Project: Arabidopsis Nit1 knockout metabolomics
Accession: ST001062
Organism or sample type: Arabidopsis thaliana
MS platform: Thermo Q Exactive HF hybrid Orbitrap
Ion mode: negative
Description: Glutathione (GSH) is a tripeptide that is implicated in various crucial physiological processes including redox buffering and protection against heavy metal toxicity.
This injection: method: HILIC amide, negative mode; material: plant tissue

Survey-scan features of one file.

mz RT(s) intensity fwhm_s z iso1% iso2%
263.016 191 1.2e6 3 - - -
464.178 191 7.3e5 2 - - -
415.049 191 6.9e5 3 - - -
200.020 191 3.1e5 3 - - -
470.131 191 7.4e5 5 - - -
175.024 193 2.4e6 6 - - -
162.913 195 3.9e5 7 - - -
200.020 196 3.6e5 5 - - -
62.387 196 3.3e5 6 - - -
269.907 196 2.2e6 2 - - -
265.912 196 8.9e5 8 - - -
116.927 196 6.6e5 4 - - -
193.910 196 3.7e5 8 - - -
450.199 197 4.2e6 10 - - -
212.004 197 6.5e5 3 - - -
213.916 199 2.6e6 9 - - -
188.903 199 4.0e5 13 - - -
254.016 199 3.4e5 6 - - -
62.587 200 2.3e6 18 - - -
451.202 200 9.7e5 13 - - -
334.011 200 7.2e5 4 - - -
230.013 202 3.2e6 4 - - -
242.899 203 3.9e5 13 - - -
103.919 204 2.2e6 9 - - -
112.027 204 6.7e5 3 - - -
61.395 204 2.4e6 19 - - -
62.588 204 2.3e6 8 - - -
385.114 204 1.2e6 3 - - -
353.087 204 4.2e5 6 - - -
112.029 204 3.3e5 4 - - -
280.046 207 9.6e5 3 - - -
61.853 210 3.9e6 3 - - -
223.036 210 8.1e5 6 - - -
197.906 210 1.2e6 4 - - -
188.903 210 4.4e5 5 - - -
276.868 210 3.3e5 2 - - -
61.395 211 2.3e6 5 - - -
303.887 211 2.0e6 6 - - -
239.904 211 1.9e6 6 - - -
186.905 211 1.0e6 10 - - -
247.947 213 3.8e6 70 - - -
450.200 213 2.1e6 5 - - -
62.399 213 8.5e5 3 - - -
269.907 213 3.7e6 2 - - -
385.089 213 3.7e6 6 1 21 -
124.983 213 3.4e6 36 - - -
240.902 213 3.2e6 6 - - -
162.939 213 3.0e6 5 - - -
213.916 213 2.9e6 5 - - -
62.588 213 2.2e6 3 - - -
116.927 213 1.5e6 4 - - -
149.912 213 1.4e6 4 - - -
162.913 213 1.2e6 2 - - -
115.920 213 9.2e5 2 - - -
464.178 213 8.4e5 2 - - -
61.579 213 7.5e5 3 - - -
193.910 213 7.1e5 4 - - -
159.918 213 4.3e5 4 - - -
310.942 213 4.0e5 2 - - -
422.131 213 3.9e5 8 - - -
257.894 213 3.3e5 3 - - -
256.046 213 2.4e6 2 - - -
282.902 213 1.4e6 2 - - -
265.912 213 1.2e6 2 - - -
61.590 213 3.4e5 3 - - -
61.395 214 2.2e6 4 - - -
252.088 214 1.1e6 2 - - -
451.071 214 9.8e5 3 - - -
135.986 214 9.3e5 1 - - -
238.072 215 4.1e6 2 - - -
154.014 215 3.6e6 2 - - -
309.101 215 3.3e6 2 - - -
122.975 215 3.2e6 2 - - -
281.070 215 2.7e6 2 - - -
184.024 215 1.9e6 1 - - -
289.020 215 1.8e6 2 - - -
164.985 215 1.7e6 2 - - -
265.896 215 1.7e6 2 - - -
200.020 215 1.6e6 3 - - -
295.086 215 1.4e6 2 - - -
520.187 215 8.3e5 1 - - -
138.019 215 7.3e5 1 - - -
76.771 215 7.3e5 1 - - -
397.147 215 5.7e5 3 - - -
240.001 215 3.3e5 2 - - -
91.002 215 1.5e6 3 - - -
815.500 215 1.5e6 2 - - -
741.473 215 1.4e6 2 1 37 -
743.487 215 9.7e5 2 - - -
247.892 215 4.9e5 4 - - -
270.048 215 4.7e5 1 - - -
745.502 215 4.0e5 1 - - -
100.932 216 1.7e6 2 - - -
263.016 216 1.5e6 10 1 10 -
115.003 216 1.2e6 4 - - -
134.894 216 7.7e5 6 - - -
248.922 216 6.6e5 5 - - -
87.008 216 6.5e5 7 - - -
254.948 216 4.7e5 6 - - -
168.886 216 4.2e5 7 - - -
221.045 216 3.7e6 5 1 11 -
214.880 216 2.8e6 10 - - -
385.114 216 1.0e6 16 1 21 -
224.827 216 7.8e5 5 - - -
222.830 216 7.0e5 5 - - -
133.065 216 3.0e5 10 - - -
509.170 216 2.8e5 3 - - -
322.093 216 2.7e6 6 1 18 -
216.877 216 8.0e5 11 - - -
198.021 216 3.2e5 12 - - -
149.045 216 3.1e5 8 - - -
100.932 217 1.7e6 2 - - -
132.867 217 6.3e5 5 - - -
636.134 218 5.2e5 4 1 35 -
152.034 219 6.7e5 13 - - -
218.103 219 4.6e5 12 - - -
243.968 219 4.4e5 16 - - -
187.041 219 4.3e5 13 - - -
203.997 220 9.5e5 8 1 7 5
61.996 221 5.5e5 7 - - -
100.932 221 1.6e6 8 - - -
433.209 222 1.5e6 9 1 21 -
161.081 222 4.7e5 19 - - -
417.087 222 4.4e5 10 1 18 -
115.020 222 3.1e5 15 - - -
106.980 222 6.7e5 1 - - -
280.046 223 3.5e6 6 1 15 -
399.094 223 3.0e6 8 1 17 -
192.033 223 1.4e6 9 1 8 4
191.034 223 5.3e5 8 1 10 20
605.240 223 3.7e5 13 - - -
389.065 223 3.7e5 6 1 16 30
343.042 223 3.1e5 6 - - -
91.002 224 1.8e6 15 - - -
159.029 224 7.9e5 13 - - -
111.008 224 3.1e5 10 - - -
108.975 225 6.4e5 2 - - -
61.978 225 5.1e5 5 - - -
171.946 225 2.9e5 16 - - -
128.009 226 1.4e6 7 - - -
388.035 226 4.9e5 6 - - -
115.920 226 4.4e5 9 - - -
461.077 226 4.2e5 6 1 18 -
349.015 226 3.0e5 6 - - -
108.975 227 1.5e6 2 - - -
493.103 228 3.2e5 8 1 26 -
79.956 228 3.2e5 9 - - -
100.932 228 1.7e6 5 - - -
129.018 228 1.1e6 16 - - -
344.099 228 1.1e6 8 1 19 -
299.008 228 8.4e5 8 - - -
99.008 228 7.8e5 12 - - -
405.141 228 6.5e5 8 - - -
115.920 228 4.2e5 16 - - -
106.959 228 3.1e5 7 - - -
117.018 229 4.2e6 2 - - -
128.009 229 1.2e6 3 - - -
224.056 229 3.6e5 9 - - -
308.008 229 3.5e5 8 - - -
73.028 230 9.6e5 2 - - -
495.155 230 6.9e5 7 1 26 -
122.975 231 1.8e6 14 - - -
236.951 231 1.2e6 7 1 4 10
144.922 231 5.1e5 38 - - -
252.925 231 4.6e5 6 - - -
119.022 231 3.6e5 2 - - -
447.188 231 3.0e5 8 - - -
107.979 231 2.8e5 8 - - -
147.065 231 2.2e6 12 - - -
199.804 231 1.4e6 19 - - -
509.170 231 7.1e5 7 1 26 -
115.003 231 5.9e5 11 - - -
201.802 231 3.3e5 19 - - -
197.807 231 2.7e6 20 - - -
195.810 231 2.2e6 19 - - -
134.894 231 7.2e5 6 - - -
191.958 231 6.8e5 9 - - -
91.002 232 1.9e6 4 - - -
122.024 232 5.3e5 7 - - -
421.164 233 1.1e6 7 1 20 35
309.119 233 5.4e5 7 - - -
176.038 233 3.0e5 7 - - -
100.003 233 2.2e6 7 1 4 -
277.861 233 7.1e5 10 - - -
279.858 233 6.3e5 10 - - -
339.109 233 2.9e5 7 1 14 -
72.992 234 3.9e6 5 - - -
91.002 234 1.8e6 1 - - -
117.013 234 1.3e6 3 - - -
503.214 234 6.4e5 5 1 28 -
119.022 234 1.8e6 7 1 5 -
257.028 236 4.4e5 6 - - -
216.944 236 7.7e5 8 - - -
128.931 236 6.6e5 10 - - -
309.047 236 5.1e5 9 - - -
217.071 237 3.3e5 7 - - -
189.076 238 5.2e5 6 - - -
149.045 238 4.8e5 10 - - -
201.996 238 4.1e5 9 - - -
240.036 238 6.3e5 8 - - -
122.975 239 1.9e6 2 - - -
394.099 239 9.2e5 6 1 15 -
113.023 239 3.0e5 11 - - -
132.867 239 9.0e5 9 - - -
253.093 240 3.7e6 7 1 10 2
377.109 240 2.3e6 6 1 18 3
146.965 240 1.0e6 10 - - -
167.045 240 8.1e5 6 - - -
367.080 240 5.4e5 6 1 19 28
464.178 240 4.7e5 15 1 24 -
213.017 240 4.5e5 8 - - -
171.029 240 4.4e5 7 - - -
331.104 240 3.2e5 5 - - -
106.980 241 1.1e6 4 - - -
118.022 241 2.5e6 5 - - -
100.932 242 1.5e6 5 - - -
148.061 242 3.0e5 7 - - -
181.071 242 3.5e6 6 1 7 1
115.003 242 6.1e5 2 - - -
135.065 242 5.1e5 6 - - -
171.042 242 3.3e5 5 - - -
146.965 243 9.6e5 8 - - -
385.151 243 1.4e6 9 - - -
385.089 243 1.2e6 5 1 19 -
132.867 243 1.0e6 6 - - -
364.089 243 7.7e5 13 1 17 -
226.108 243 6.5e5 15 - - -
337.070 243 5.4e5 8 1 15 56
173.045 243 5.0e5 21 - - -
352.104 243 4.3e5 8 - - -
116.927 243 4.0e5 12 - - -
255.822 243 3.7e5 10 - - -
433.209 243 3.4e5 5 1 24 -
145.050 243 3.0e5 8 - - -
322.093 244 4.2e6 7 1 14 3
147.065 244 3.7e6 19 1 6 -
347.099 244 3.5e6 8 1 14 -
187.860 244 1.8e6 33 1 2 61
231.932 244 8.0e5 16 - - -
450.162 244 6.6e5 14 1 20 -
175.060 244 5.2e5 42 - - -
186.113 244 4.3e5 14 1 14 -
350.037 244 4.2e5 8 - - -
335.073 244 3.9e5 7 - - -
272.078 244 3.5e5 12 - - -
257.819 244 3.3e5 9 - - -
91.002 244 1.9e6 5 - - -
133.050 245 9.3e5 4 - - -
100.932 245 1.3e6 3 - - -
404.120 248 3.1e6 7 1 20 3
133.050 248 1.1e6 3 - - -
160.841 248 7.5e5 22 - - -
162.838 248 7.4e5 21 - - -
431.156 248 4.0e5 7 - - -
96.782 248 3.3e5 8 - - -
190.928 248 3.0e5 15 - - -
424.147 248 6.0e5 5 1 13 -
417.141 249 3.6e6 6 1 18 4
72.992 249 2.4e6 8 - - -
287.041 249 1.7e6 12 1 14 -
112.987 249 1.5e6 2 - - -
71.013 249 1.0e6 3 - - -
85.028 249 7.8e5 2 - - -
253.039 249 5.7e5 4 - - -
243.051 249 4.5e5 12 - - -
357.120 249 4.4e5 6 - - -
112.984 249 4.2e5 12 - - -
263.060 249 3.3e5 5 - - -
179.071 249 2.8e5 8 - - -
351.861 249 4.5e5 10 - - -
61.978 249 2.8e5 4 - - -
140.985 250 7.8e5 7 - - -
189.076 250 7.5e5 6 - - -
101.023 250 6.2e5 4 - - -
353.859 250 4.2e5 9 - - -
112.987 250 4.4e6 2 - - -
85.028 251 2.5e6 2 - - -
91.002 251 1.9e6 7 - - -
211.028 251 4.3e5 6 - - -
101.023 252 1.1e6 2 - - -
101.060 252 3.4e5 4 - - -
100.932 253 1.2e6 21 - - -
127.003 253 4.4e5 4 - - -
281.070 253 4.2e5 5 - - -
581.189 253 3.3e5 8 - - -
217.071 253 1.7e6 6 - - -
353.088 253 3.3e5 5 - - -
469.081 254 1.3e6 6 - - -
106.980 254 8.4e5 6 - - -
155.009 254 5.3e5 5 - - -
297.098 254 5.3e5 4 - - -
136.862 254 4.7e5 23 - - -
377.054 254 4.3e5 4 - - -
213.017 254 3.0e5 3 - - -
100.003 254 2.5e6 12 - - -
223.046 254 2.0e6 7 - - -
134.864 254 1.0e6 25 - - -
263.041 254 5.2e5 14 - - -
309.102 254 5.0e5 6 - - -
230.997 254 3.9e5 6 - - -
176.027 254 3.7e5 9 - - -
214.035 254 3.0e5 6 - - -
130.997 254 3.1e5 3 - - -
177.040 255 1.6e6 8 - - -
325.078 255 4.3e5 17 - - -
351.057 255 3.5e5 7 - - -
470.085 255 3.0e5 6 - - -
228.051 255 4.2e6 5 1 11 -
83.013 255 3.1e6 4 1 8 -
361.151 255 2.4e6 11 1 17 -
391.033 255 2.1e6 4 1 14 -
147.029 255 2.0e6 11 1 11 -
101.023 255 1.9e6 5 - - -
208.985 255 1.9e6 6 1 5 35
292.031 255 1.9e6 17 - - -
115.002 255 1.6e6 12 - - -
132.867 255 1.5e6 10 - - -
339.093 255 1.4e6 17 - - -
159.029 255 1.4e6 7 - - -
87.007 255 1.3e6 10 - - -
248.023 255 1.2e6 6 - - -
281.052 255 1.1e6 15 - - -
140.009 255 1.1e6 6 - - -
275.041 255 8.4e5 8 - - -
315.003 255 8.0e5 6 - - -
397.078 255 6.7e5 5 - - -
127.003 255 6.1e5 4 - - -
256.046 255 5.8e5 6 - - -
305.115 255 4.6e5 4 - - -
299.008 255 4.2e5 6 - - -
315.885 255 3.9e5 11 - - -
313.024 255 3.6e5 4 - - -
290.945 255 3.4e5 2 - - -
423.161 255 3.4e5 3 - - -
289.020 255 3.1e5 13 - - -
386.154 255 2.9e5 7 - - -
94.980 255 2.9e5 7 - - -
166.995 255 2.9e5 6 - - -
199.097 255 2.8e5 10 - - -
383.047 256 4.1e6 7 1 12 3
73.028 256 1.2e6 9 - - -
124.987 256 1.2e6 6 - - -
817.515 256 8.5e5 3 1 42 -
287.004 256 8.4e5 7 - - -
120.995 256 7.4e5 3 - - -
309.047 256 6.6e5 14 - - -
63.503 256 6.1e5 11 - - -
458.153 256 5.9e5 13 - - -
390.037 256 4.4e5 5 - - -
400.945 256 4.3e5 4 - - -
86.756 256 4.2e5 8 - - -
559.204 256 3.4e5 4 - - -
88.987 256 3.3e5 10 - - -
154.998 256 3.2e5 2 - - -
447.188 256 3.1e5 7 - - -
63.505 256 3.0e5 12 - - -
91.002 256 1.9e6 8 - - -
80.915 256 8.8e5 2 - - -
837.485 256 4.2e5 3 - - -
409.099 256 3.1e5 6 - - -
68.997 257 3.2e5 9 - - -
100.011 257 1.6e6 6 - - -
259.119 257 1.4e6 3 - - -
238.028 257 4.3e5 10 - - -
143.029 257 4.0e5 10 - - -
142.967 257 3.3e5 3 - - -
206.045 257 3.1e5 5 - - -
83.013 257 2.9e6 7 - - -
143.034 257 8.8e5 5 - - -
178.815 257 7.4e5 9 - - -
172.968 257 6.4e5 3 - - -
176.817 257 4.7e5 8 - - -
335.062 257 4.6e5 5 - - -
86.032 257 3.7e5 9 - - -
67.018 257 3.5e5 9 - - -
117.018 259 2.7e6 2 - - -
815.500 259 1.4e6 2 1 51 -
465.113 259 5.1e5 2 - - -
68.236 259 4.2e5 4 - - -
220.767 259 3.9e5 4 - - -
399.094 259 3.8e5 5 - - -
397.808 259 3.1e5 3 - - -
317.114 259 2.8e5 2 - - -
423.049 260 2.4e6 3 1 16 -
89.023 260 2.1e6 3 - - -
377.101 260 2.1e6 4 1 19 30
421.051 260 2.0e6 3 1 15 -
547.147 260 1.3e6 6 - - -
389.135 260 1.2e6 4 1 16 -
296.034 260 1.1e6 15 1 26 -
135.044 260 9.4e5 4 - - -
222.765 260 9.3e5 4 - - -
404.120 260 9.0e5 5 - - -
224.763 260 7.3e5 4 - - -
290.955 260 6.8e5 3 - - -
288.957 260 5.6e5 4 - - -
127.003 260 5.1e5 3 - - -
393.978 260 4.6e5 3 - - -
250.739 260 4.6e5 2 - - -
67.736 260 4.4e5 4 - - -
